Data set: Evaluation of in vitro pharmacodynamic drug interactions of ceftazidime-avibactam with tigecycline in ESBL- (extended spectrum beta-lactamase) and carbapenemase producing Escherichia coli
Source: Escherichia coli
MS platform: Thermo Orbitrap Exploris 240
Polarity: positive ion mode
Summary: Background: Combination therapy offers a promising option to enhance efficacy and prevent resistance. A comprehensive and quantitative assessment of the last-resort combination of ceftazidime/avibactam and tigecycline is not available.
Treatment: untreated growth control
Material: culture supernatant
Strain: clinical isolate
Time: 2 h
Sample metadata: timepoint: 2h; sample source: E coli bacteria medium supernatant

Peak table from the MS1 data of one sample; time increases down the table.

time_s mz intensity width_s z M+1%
654 556.3192 1.7e6 8 1 26
654 148.0849 1.5e6 3 - -
654 290.2097 9.4e5 8 - -
654 148.0542 7.5e5 6 - -
655 297.1076 1.2e6 7 - -
655 85.0282 7.6e5 8 - -
655 451.2660 5.8e5 7 - -
656 218.1245 3.8e6 7 1 9
656 153.0770 1.8e6 8 - -
656 476.2818 1.6e6 7 1 14
656 288.1941 1.3e6 6 - -
656 495.0775 9.5e5 8 - -
657 131.0336 2.0e6 7 - -
658 70.0648 3.9e6 6 - -
658 295.1780 8.6e5 6 - -
658 277.1543 6.2e5 8 - -
659 148.0562 3.8e6 7 - -
659 148.0649 2.1e6 10 - -
659 244.1289 1.2e6 5 - -
659 502.2975 9.5e5 9 1 29
659 65.0496 8.4e5 7 - -
659 228.4178 7.5e5 9 - -
660 243.1701 4.4e6 7 1 14
660 72.0806 3.8e6 4 - -
660 261.1937 3.2e6 6 1 8
660 519.3855 1.9e6 4 - -
660 129.1020 1.8e6 6 - -
660 288.1203 1.6e6 18 - -
660 84.0791 1.4e6 7 - -
660 282.1785 1.0e6 7 - -
660 84.0805 7.9e5 17 - -
661 86.0962 5.8e6 9 - -
661 177.0868 1.7e6 6 - -
661 428.2610 1.5e6 7 1 28
661 361.7006 1.1e6 10 2 28
662 299.0998 1.4e6 18 - -
662 246.1810 1.3e6 5 - -
662 456.2083 1.1e6 14 - -
662 748.3718 6.6e5 7 1 34
662 241.1545 6.1e5 139 - -
663 528.3132 6.0e6 7 1 25
663 499.2980 4.4e6 6 1 23
663 376.1710 2.0e6 8 - -
663 488.3072 1.7e6 6 1 31
663 514.2976 9.4e5 9 1 26
663 546.2399 6.2e5 6 - -
664 409.2441 6.5e6 7 1 21
664 343.2336 2.2e6 27 1 17
664 260.1603 2.0e6 9 1 14
664 415.1931 1.4e6 6 1 20
664 442.2290 7.8e5 7 1 15
664 584.2662 6.7e5 11 - -
664 472.2869 5.8e5 7 - -
665 458.2968 2.2e6 7 1 24
665 610.2818 1.3e6 28 1 36
665 485.3076 1.2e6 8 1 21
665 201.0868 9.5e5 6 - -
665 568.2716 9.4e5 11 1 25
665 612.3451 8.1e5 9 1 33
665 737.3563 7.4e5 7 1 32
666 319.1397 5.2e6 10 - -
666 331.2336 4.8e6 7 1 15
666 362.1555 1.4e6 6 1 18
666 302.1707 4.1e6 9 1 17
666 618.3234 2.9e6 11 1 33
666 354.1148 1.7e6 8 1 14
666 446.2427 1.7e6 10 1 19
666 189.0868 8.8e5 6 - -
666 368.1469 6.1e5 11 - -
667 469.2765 5.7e5 8 1 23
668 118.0861 6.4e6 13 - -
668 412.1711 5.7e6 6 1 21
668 446.7350 3.4e6 10 2 42
668 343.1608 2.0e6 18 - -
668 499.2504 1.3e6 8 1 24
668 320.1429 9.7e5 10 - -
668 543.2401 9.1e5 11 1 36
668 423.2597 6.0e5 9 1 24
669 190.1184 3.6e6 6 1 8
669 104.0704 3.0e6 19 1 6
669 390.2113 1.7e6 10 - -
669 389.2391 1.5e6 8 - -
669 324.1185 1.0e6 8 1 18
669 354.1768 9.4e5 7 1 20
670 173.0919 8.4e5 7 - -
670 201.9836 5.9e5 6 - -
671 519.3861 5.7e5 6 - -
672 118.0862 5.2e6 5 - -
672 603.3338 1.9e6 16 1 28
672 260.1894 8.2e5 6 - -
672 625.2933 6.0e5 11 - -
672 390.7132 5.8e5 12 - -
673 375.2234 3.3e6 7 1 17
673 274.2123 2.4e6 7 1 14
674 289.1999 3.3e6 8 1 5
674 575.3978 6.9e5 5 - -
676 70.0650 4.7e6 5 - -
676 150.0581 4.6e6 10 - -
676 90.0548 4.4e6 44 - -
676 376.1711 3.7e6 7 1 17
676 207.0973 7.6e5 6 - -
676 690.4019 6.9e5 8 1 43
677 86.0963 6.5e6 28 - -
677 201.0868 4.7e6 6 1 10
677 72.0806 4.0e6 7 - -
677 387.1871 1.6e6 12 1 18
677 225.1232 1.0e6 9 1 14
678 625.3405 5.3e6 8 1 32
678 342.1768 4.0e6 7 1 14
678 313.1741 3.0e6 8 2 25
678 334.1795 2.2e6 7 2 28
678 317.2179 2.0e6 7 1 17
678 604.2815 1.2e6 6 1 30
678 375.2057 2.3e6 10 1 20
678 388.1823 8.7e5 11 1 20
678 240.0979 8.2e5 6 - -
678 665.3605 7.4e5 7 1 35
678 223.0745 6.2e5 6 - -
679 601.3406 1.8e6 7 1 27
679 584.3392 1.4e6 9 1 37
679 321.1918 9.6e5 11 2 56
680 746.3817 1.4e6 8 1 34
680 641.3758 1.4e6 12 1 34
680 156.1493 5.9e5 12 - -
681 375.2347 1.1e6 7 1 16
682 472.2033 6.0e5 11 1 20
682 255.1337 5.9e5 7 - -
682 398.2029 5.7e5 10 - -
683 70.0650 4.7e6 13 - -
683 148.0602 4.0e6 7 - -
683 558.3236 3.0e6 6 1 23
683 486.2916 1.7e6 10 1 26
683 277.1268 6.5e5 12 - -
683 451.2294 6.0e5 10 1 29
684 218.1133 2.0e6 6 1 10
685 241.0793 1.6e6 6 1 11
685 156.0766 7.8e5 13 - -
685 374.1555 6.6e5 6 - -
686 320.1448 8.3e5 8 - -
687 150.0581 4.4e6 8 - -
687 72.0806 4.2e6 17 - -
688 476.2821 5.4e6 8 1 24
688 403.2296 4.8e6 7 1 17
688 278.1528 1.1e6 7 1 15
688 356.1925 1.1e6 10 1 15
688 312.1663 8.4e5 8 - -
689 440.2374 1.2e6 18 - -
689 402.2455 9.1e5 10 - -
689 517.2246 8.2e5 10 1 27
689 408.2219 7.5e5 7 2 39
689 600.2611 6.2e5 8 1 22
689 276.1188 6.0e5 7 - -
690 485.2348 2.0e6 9 1 23
690 376.1710 7.6e5 6 1 20
690 440.1659 1.1e6 6 1 18
690 260.2528 7.3e5 6 1 14
690 373.2443 7.1e5 9 - -
690 643.3514 6.0e5 8 1 45
691 542.2561 2.0e6 13 1 27
691 472.2144 1.3e6 6 1 20
691 296.1092 8.9e5 6 - -
691 564.2379 7.4e5 13 - -
691 644.3351 5.8e5 7 - -
692 519.3858 6.4e6 6 1 30
692 282.1785 2.1e6 8 1 11
692 147.1126 1.2e6 11 - -
692 133.0606 6.5e5 5 - -
692 632.3350 5.9e5 8 1 27
693 242.1861 5.1e6 10 1 11
693 261.1937 4.0e6 9 1 5
693 86.0947 9.2e5 10 - -
693 541.3675 9.1e5 5 - -
693 65.0496 8.4e5 10 - -
693 226.0820 6.4e5 10 - -
693 299.1712 6.1e5 6 2 27
694 597.3344 4.8e6 9 1 28
694 150.0581 4.4e6 5 - -
694 70.0650 4.4e6 6 - -
694 602.3246 1.3e6 8 - -
694 129.1021 9.4e5 11 - -
694 76.0391 6.7e5 33 - -
694 587.3391 6.3e5 6 - -
694 472.2873 5.9e5 18 1 26
695 86.0963 6.3e6 13 - -
695 260.2072 2.3e6 6 - -
695 554.3036 1.4e6 9 1 27
696 810.3610 2.1e6 11 1 42
696 294.1669 1.4e6 13 1 15
696 357.2492 1.3e6 15 - -
696 379.2085 1.0e6 7 1 23
696 604.2812 5.9e5 8 1 29
697 248.1240 1.1e6 7 - -
698 205.0817 2.8e6 6 1 8
698 630.2716 7.8e5 7 1 39
699 271.0897 5.8e6 6 1 10
699 375.2234 5.1e6 6 1 17
699 150.0581 4.3e6 12 - -
699 72.0806 4.3e6 7 - -
699 90.0548 4.1e6 32 - -
699 104.0704 2.9e6 18 - -
